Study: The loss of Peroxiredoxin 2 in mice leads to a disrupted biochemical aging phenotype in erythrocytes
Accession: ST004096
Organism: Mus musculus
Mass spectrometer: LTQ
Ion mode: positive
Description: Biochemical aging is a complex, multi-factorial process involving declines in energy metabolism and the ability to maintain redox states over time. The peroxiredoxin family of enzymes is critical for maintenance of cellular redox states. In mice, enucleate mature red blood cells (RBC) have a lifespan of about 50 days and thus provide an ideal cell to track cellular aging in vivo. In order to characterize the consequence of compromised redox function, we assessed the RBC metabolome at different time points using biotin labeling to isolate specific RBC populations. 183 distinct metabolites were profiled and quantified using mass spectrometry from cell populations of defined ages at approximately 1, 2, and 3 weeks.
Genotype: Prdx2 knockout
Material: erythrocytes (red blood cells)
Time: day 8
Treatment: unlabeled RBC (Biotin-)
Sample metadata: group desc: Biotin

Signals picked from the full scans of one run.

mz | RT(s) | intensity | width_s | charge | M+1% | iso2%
333.2 | 309 | 3.8e4 | 4 | - | - | -
343.2 | 309 | 3.7e4 | 3 | - | - | -
526.4 | 309 | 2.5e4 | 3 | - | - | -
657.0 | 309 | 2.5e4 | 6 | - | - | -
506.4 | 309 | 2.3e4 | 3 | - | - | -
407.2 | 309 | 2.1e4 | 3 | - | - | -
495.3 | 309 | 1.9e4 | 4 | - | - | -
588.1 | 309 | 1.8e4 | 4 | - | - | -
406.1 | 309 | 1.7e4 | 4 | - | - | -
548.5 | 309 | 1.7e4 | 4 | - | - | -
642.9 | 309 | 1.6e4 | 3 | - | - | -
655.6 | 309 | 1.3e4 | 4 | - | - | -
477.8 | 309 | 5.5e4 | 4 | - | - | -
306.0 | 309 | 4.9e4 | 3 | - | - | -
403.3 | 309 | 4.3e4 | 4 | - | - | -
369.3 | 309 | 4.1e4 | 7 | - | - | -
221.1 | 309 | 3.8e4 | 9 | - | - | -
388.3 | 309 | 3.6e4 | 2 | - | - | -
619.5 | 309 | 3.4e4 | 2 | 1 | 47 | -
392.1 | 309 | 2.8e4 | 7 | - | - | -
752.6 | 309 | 1.8e4 | 3 | - | - | -
760.6 | 309 | 1.8e4 | 4 | - | - | -
555.4 | 309 | 1.6e4 | 3 | - | - | -
519.3 | 309 | 1.6e4 | 3 | - | - | -
495.8 | 309 | 1.6e4 | 3 | - | - | -
365.6 | 309 | 1.4e4 | 2 | - | - | -
409.2 | 309 | 8.9e4 | 3 | - | - | -
412.0 | 309 | 8.4e4 | 4 | - | - | -
536.1 | 309 | 7.3e4 | 2 | - | - | -
292.2 | 309 | 7.0e4 | 2 | - | - | -
387.3 | 309 | 6.9e4 | 2 | - | - | -
363.0 | 309 | 5.2e4 | 3 | - | - | -
328.1 | 309 | 5.0e4 | 3 | - | - | -
364.1 | 309 | 5.0e4 | 4 | - | - | -
314.1 | 309 | 4.9e4 | 3 | - | - | -
694.4 | 309 | 4.3e4 | 2 | - | - | -
676.5 | 309 | 4.1e4 | 3 | - | - | -
331.1 | 309 | 4.1e4 | 8 | - | - | -
754.7 | 309 | 3.9e4 | 2 | - | - | -
616.2 | 309 | 3.9e4 | 3 | - | - | -
348.1 | 309 | 3.8e4 | 2 | - | - | -
313.1 | 309 | 3.7e4 | 3 | - | - | -
364.9 | 309 | 3.4e4 | 2 | - | - | -
718.4 | 309 | 3.1e4 | 3 | 1 | 55 | -
473.3 | 309 | 3.0e4 | 6 | - | - | -
386.5 | 309 | 2.7e4 | 4 | - | - | -
672.7 | 309 | 2.5e4 | 4 | - | - | -
341.3 | 309 | 2.4e4 | 3 | - | - | -
486.2 | 309 | 2.1e4 | 7 | - | - | -
451.2 | 309 | 2.0e4 | 5 | - | - | -
517.4 | 309 | 1.7e4 | 3 | - | - | -
497.4 | 309 | 1.6e4 | 4 | - | - | -
545.3 | 309 | 1.6e4 | 2 | - | - | -
794.2 | 310 | 9.0e4 | 3 | 1 | 36 | 29
510.2 | 310 | 8.7e4 | 3 | - | - | -
541.5 | 310 | 7.4e4 | 3 | - | - | -
695.0 | 310 | 7.1e4 | 3 | - | - | -
243.3 | 310 | 5.4e4 | 2 | - | - | -
505.3 | 310 | 5.1e4 | 2 | - | - | -
320.2 | 310 | 5.1e4 | 2 | - | - | -
696.4 | 310 | 4.8e4 | 2 | - | - | -
784.5 | 310 | 4.2e4 | 2 | - | - | -
504.4 | 310 | 4.1e4 | 3 | - | - | -
289.1 | 310 | 4.0e4 | 3 | - | - | -
785.6 | 310 | 3.7e4 | 3 | - | - | -
638.5 | 310 | 3.0e4 | 3 | - | - | -
697.9 | 310 | 2.6e4 | 5 | - | - | -
538.6 | 310 | 2.6e4 | 2 | - | - | -
540.0 | 310 | 2.4e4 | 3 | - | - | -
160.4 | 310 | 2.3e4 | 3 | - | - | -
603.3 | 310 | 2.1e4 | 2 | - | - | -
904.5 | 310 | 1.9e4 | 4 | - | - | -
594.2 | 310 | 1.3e4 | 4 | - | - | -
568.1 | 310 | 1.2e4 | 2 | - | - | -
287.9 | 310 | 6.2e4 | 1 | - | - | -
270.1 | 310 | 4.2e4 | 2 | - | - | -
677.6 | 310 | 3.6e4 | 4 | - | - | -
621.4 | 310 | 3.1e4 | 4 | 1 | 54 | -
524.5 | 310 | 1.9e4 | 2 | - | - | -
766.2 | 310 | 1.6e4 | 3 | - | - | -
552.3 | 310 | 1.5e4 | 3 | - | - | -
494.3 | 310 | 1.2e4 | 2 | - | - | -
398.2 | 310 | 6.6e4 | 2 | - | - | -
468.3 | 310 | 5.2e4 | 2 | - | - | -
350.3 | 310 | 3.4e4 | 2 | - | - | -
754.4 | 310 | 3.2e4 | 3 | - | - | -
693.1 | 310 | 2.8e4 | 5 | - | - | -
744.6 | 310 | 2.8e4 | 5 | - | - | -
637.2 | 310 | 2.8e4 | 8 | - | - | -
833.4 | 310 | 2.4e4 | 7 | - | - | -
516.3 | 310 | 1.8e4 | 2 | - | - | -
824.2 | 310 | 1.8e4 | 5 | - | - | -
613.3 | 310 | 1.5e4 | 3 | - | - | -
368.3 | 311 | 7.4e4 | 7 | - | - | -
175.0 | 311 | 6.5e4 | 4 | - | - | -
317.1 | 311 | 5.5e4 | 2 | - | - | -
207.0 | 311 | 4.8e4 | 2 | - | - | -
472.3 | 311 | 4.6e4 | 2 | - | - | -
904.0 | 311 | 4.0e4 | 4 | - | - | -
775.6 | 311 | 1.8e4 | 4 | - | - | -
